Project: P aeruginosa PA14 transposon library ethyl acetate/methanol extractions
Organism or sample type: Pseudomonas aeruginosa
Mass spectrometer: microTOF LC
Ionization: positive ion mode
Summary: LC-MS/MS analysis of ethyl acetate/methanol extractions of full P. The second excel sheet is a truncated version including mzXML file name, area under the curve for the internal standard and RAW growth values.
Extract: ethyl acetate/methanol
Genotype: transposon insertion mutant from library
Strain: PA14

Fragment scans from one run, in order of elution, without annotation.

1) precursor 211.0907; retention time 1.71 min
Mass	norm. int.
83.0631	61
84.0828	77
110.0706	74
120.9700	74
134.0581	77
150.0430	63
167.0692	68
168.0666	958
169.0688	181
181.0757	63
182.0634	79
183.0906	463
184.0890	63
193.0614	66
195.1109	66
196.0651	522
197.0641	107
211.0880	999

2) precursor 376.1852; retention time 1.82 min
Mass	norm. int.
84.0422	151
110.0709	145
125.0729	153
135.0936	145
153.1047	240
155.0842	139
181.0972	281
185.1560	133
217.1097	113
229.1535	440
230.1635	148
238.1594	113
239.1398	405
263.1003	174
267.1405	127
294.1821	246
312.1880	999
313.1819	168

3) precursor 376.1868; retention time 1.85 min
Mass	norm. int.
70.0640	105
120.0469	96
125.0688	91
136.0783	91
153.1015	298
156.0758	103
181.0984	156
200.0732	93
229.1545	419
230.1678	103
233.1268	102
239.1377	617
240.1389	145
263.1047	102
267.1317	93
294.1829	212
312.1901	999
313.1966	149

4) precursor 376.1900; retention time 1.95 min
Mass	norm. int.
110.0736	166
125.0712	409
136.0749	270
153.1014	665
155.0859	155
181.0973	453
183.1488	174
217.1041	188
229.1528	999
230.1610	210
233.1283	157
239.1408	348
248.1802	177
267.1333	384
294.1791	240
312.1914	776
313.1970	179
358.1778	146

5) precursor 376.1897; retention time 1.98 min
Mass	norm. int.
116.0735	290
125.0687	825
136.0730	675
153.0986	456
155.0846	320
181.0962	788
183.0789	279
213.1304	271
221.1347	219
229.1507	999
230.1520	347
233.1239	573
239.1342	471
267.1344	430
279.1389	196
294.1835	204
312.1911	988
313.1876	196

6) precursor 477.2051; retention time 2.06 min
Mass	norm. int.
129.1014	245
150.0583	241
151.0625	221
157.0942	217
185.0580	152
203.0940	213
214.0550	169
217.1134	181
229.1531	999
235.0610	357
237.1214	554
238.1283	257
263.0619	530
281.0622	365
329.1796	160
378.1271	666
379.1334	381
419.5108	181

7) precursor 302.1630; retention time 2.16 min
Mass	norm. int.
70.0662	365
72.0828	208
84.0406	260
85.0504	154
98.0609	160
130.0521	257
135.1014	115
136.0769	444
141.0706	115
147.0745	697
169.1316	486
170.1419	196
197.1321	999
212.0627	166
227.1038	380
233.1318	824
244.1308	184
261.1256	154

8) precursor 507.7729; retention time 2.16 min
Mass	norm. int.
70.0646	126
110.0737	198
181.1026	143
191.0839	235
199.1121	159
217.1175	999
235.1211	208
237.1186	205
249.0963	121
266.1326	274
314.1713	588
328.1789	167
328.6857	212
345.1653	206
346.1548	208
363.1764	189
474.2065	270
476.2622	209

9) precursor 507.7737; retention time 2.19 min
Mass	norm. int.
70.0652	291
110.0701	217
155.0894	176
181.0925	246
191.0789	230
208.1056	172
217.1190	999
218.1210	173
235.1184	199
237.1148	147
266.1265	523
314.1680	689
345.1682	337
346.1513	361
363.1769	476
473.2257	207
474.2063	383
491.2377	221

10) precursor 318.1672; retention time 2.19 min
Mass	norm. int.
70.0671	189
84.0805	217
98.0599	98
102.0885	96
120.0824	416
125.0706	367
130.0733	182
135.0883	105
147.1099	88
153.1020	343
173.0890	112
181.0977	285
227.1206	472
244.1659	358
245.1601	90
255.1131	227
300.1698	999
301.1658	214

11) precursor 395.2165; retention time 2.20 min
Mass	norm. int.
110.0716	490
111.0754	122
120.0818	158
136.0735	103
155.0917	999
156.0919	142
181.1059	110
199.1073	115
211.1445	164
217.1166	283
226.1234	103
229.1542	140
244.1481	128
245.1106	140
249.0982	304
266.1266	540
267.1237	122
345.1705	164

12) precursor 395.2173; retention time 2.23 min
Mass	norm. int.
70.0692	199
110.0732	943
111.0771	179
155.0914	999
183.1478	202
209.0929	212
211.1394	251
217.1193	605
218.1037	192
221.0993	218
235.1119	228
240.0714	195
249.1010	294
266.1227	863
267.1299	331
314.1637	169
322.1743	218
363.1761	215

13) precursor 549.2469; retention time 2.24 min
Mass	norm. int.
130.0519	53
147.0746	58
183.1475	119
211.1434	231
213.1214	50
227.1039	67
229.1528	62
230.1274	32
244.1288	999
245.1220	86
310.2090	54
314.1815	43
322.1458	49
328.2204	35
331.1021	31
440.2581	32
449.2375	31
481.4911	31

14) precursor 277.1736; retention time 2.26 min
Mass	norm. int.
70.0668	902
84.0461	379
86.0964	586
98.0590	169
101.0746	113
126.0561	184
130.0491	270
147.0765	340
166.1470	115
167.1525	132
169.1356	414
179.1173	112
183.1486	999
197.1248	134
211.1418	776
227.1024	221
244.1265	429
264.2075	247

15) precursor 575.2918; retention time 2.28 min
Mass	norm. int.
70.0648	162
120.0781	235
195.1155	164
198.1208	153
216.0926	174
217.1330	999
226.1236	426
234.1066	174
244.1243	280
245.1260	694
323.1760	185
331.1595	810
428.2146	771
429.2150	243
447.2582	297
448.2602	129
530.2872	241
558.2888	205

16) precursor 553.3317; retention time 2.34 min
Mass	norm. int.
86.0995	43
147.0752	178
183.1518	194
184.1465	55
195.0704	47
197.1287	51
211.1468	265
212.1048	117
213.0966	62
217.1167	42
227.1004	70
229.1549	86
230.1137	244
244.1301	999
245.1248	72
310.2050	58
326.2021	47
440.2451	78

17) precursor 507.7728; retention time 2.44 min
Mass	norm. int.
110.0709	183
167.1097	175
181.0982	463
217.1181	999
227.1135	188
237.1147	251
245.0929	207
249.0979	180
255.1201	185
264.1361	173
266.1302	246
310.1707	268
314.1698	590
328.1651	266
329.1721	175
346.1575	280
363.1765	163
474.2042	329

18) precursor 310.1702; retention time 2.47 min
Mass	norm. int.
70.0651	506
84.0822	158
104.0550	133
115.0869	68
120.0793	289
129.1044	106
130.0870	248
147.1127	648
148.0801	68
181.1009	89
209.1358	57
217.1333	391
218.1356	90
226.1563	206
227.1395	137
244.1660	999
245.1550	132
300.1702	150

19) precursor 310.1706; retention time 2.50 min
Mass	norm. int.
70.0647	562
71.0705	79
84.0817	100
85.0795	70
104.0518	302
120.0807	565
130.0865	115
147.1137	490
148.1193	57
181.1042	86
209.1309	107
217.1324	619
218.1398	71
226.1575	258
227.1263	67
244.1646	999
245.1596	183
300.1761	155

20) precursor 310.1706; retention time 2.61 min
Mass	norm. int.
70.0683	84
84.0815	81
99.0880	49
104.0549	193
120.0838	341
129.1056	112
130.0875	207
147.1123	463
153.1039	77
173.1119	49
209.1290	57
217.1324	608
218.1390	97
223.0804	47
226.1550	144
244.1658	999
245.1425	80
300.1740	285

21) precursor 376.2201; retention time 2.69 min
Mass	norm. int.
70.0675	202
84.0830	93
120.0820	713
175.0798	117
202.1106	96
203.0632	105
211.0979	102
212.0993	190
213.1402	105
214.1185	99
217.0478	93
224.0047	93
225.1606	120
229.1565	999
230.1623	108
275.1100	150
341.1168	99
368.9268	108

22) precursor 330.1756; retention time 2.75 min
Mass	norm. int.
70.0638	401
84.0453	181
120.0833	261
121.0822	153
141.1030	379
142.1431	109
146.0953	134
152.0956	214
153.0956	170
169.0932	777
180.0651	114
183.1039	175
199.1089	220
217.1311	999
245.1298	234
251.0878	131
270.1520	342
298.1514	557

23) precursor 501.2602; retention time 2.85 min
Mass	norm. int.
136.0775	144
137.0797	131
155.0822	297
183.0929	122
183.1487	248
184.0771	382
213.0892	320
217.1358	169
229.0962	308
230.1157	999
233.1250	236
240.1743	131
245.1273	212
252.1330	427
261.1199	230
337.2222	340
338.2334	113
408.1861	124

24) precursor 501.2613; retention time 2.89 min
Mass	norm. int.
120.0832	132
136.0743	208
155.0803	493
183.1467	159
204.1394	175
213.0892	189
217.1336	204
230.1138	999
233.1264	172
240.1693	113
245.1283	143
252.1360	158
261.1209	210
329.1851	87
337.2227	443
365.2154	88
399.1964	81
476.2469	89

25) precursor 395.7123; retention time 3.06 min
Mass	norm. int.
70.0672	459
86.0936	225
91.0478	151
120.0833	491
126.0559	151
127.0886	205
136.0750	999
146.0568	160
147.0445	328
155.0852	250
216.0718	147
217.1324	970
228.1085	172
229.1546	471
233.1253	503
245.1250	569
246.1301	205
261.1219	537

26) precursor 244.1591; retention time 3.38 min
Mass	norm. int.
79.0410	180
117.0554	135
121.8972	157
146.0568	117
147.0676	162
158.0644	126
159.0663	999
160.0742	247
163.0556	153
172.0803	270
174.0772	117
175.0749	135
184.0803	315
186.0867	234
199.0589	149
199.1309	117
200.1035	135
242.1494	144

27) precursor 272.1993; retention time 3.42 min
Mass	norm. int.
146.0647	82
155.0104	73
158.0618	139
159.0642	197
160.0711	73
162.0563	85
172.0750	188
173.0866	70
175.0589	103
184.0746	375
185.0819	173
186.0902	182
205.0663	103
212.1084	109
213.0750	100
225.0648	188
270.1900	318
272.1974	999

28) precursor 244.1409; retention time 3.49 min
Mass	norm. int.
108.0835	229
130.0665	190
146.0620	463
147.0680	246
158.0616	474
159.0676	982
160.0665	268
162.0537	675
172.0754	999
173.0806	218
174.0608	218
175.0590	407
176.0730	268
188.0729	218
196.0722	212
197.0810	285
211.1006	391
216.1013	324

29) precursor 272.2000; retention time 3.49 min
Mass	norm. int.
137.0715	46
140.0425	55
146.0614	65
159.0696	449
160.0665	80
172.0787	82
173.0819	51
175.0630	86
176.0976	53
184.0753	323
185.0857	146
186.0919	158
187.0865	42
191.9388	46
200.1039	44
203.1086	68
270.1858	373
272.1996	999

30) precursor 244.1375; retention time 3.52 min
Mass	norm. int.
128.0462	82
133.0491	85
146.0613	99
158.0591	400
159.0673	999
162.0544	295
172.0695	366
174.0522	159
175.0627	272
176.0703	102
183.0684	233
184.0736	193
186.0939	105
188.0710	148
198.0928	114
211.1347	159
212.1144	170
216.1095	91
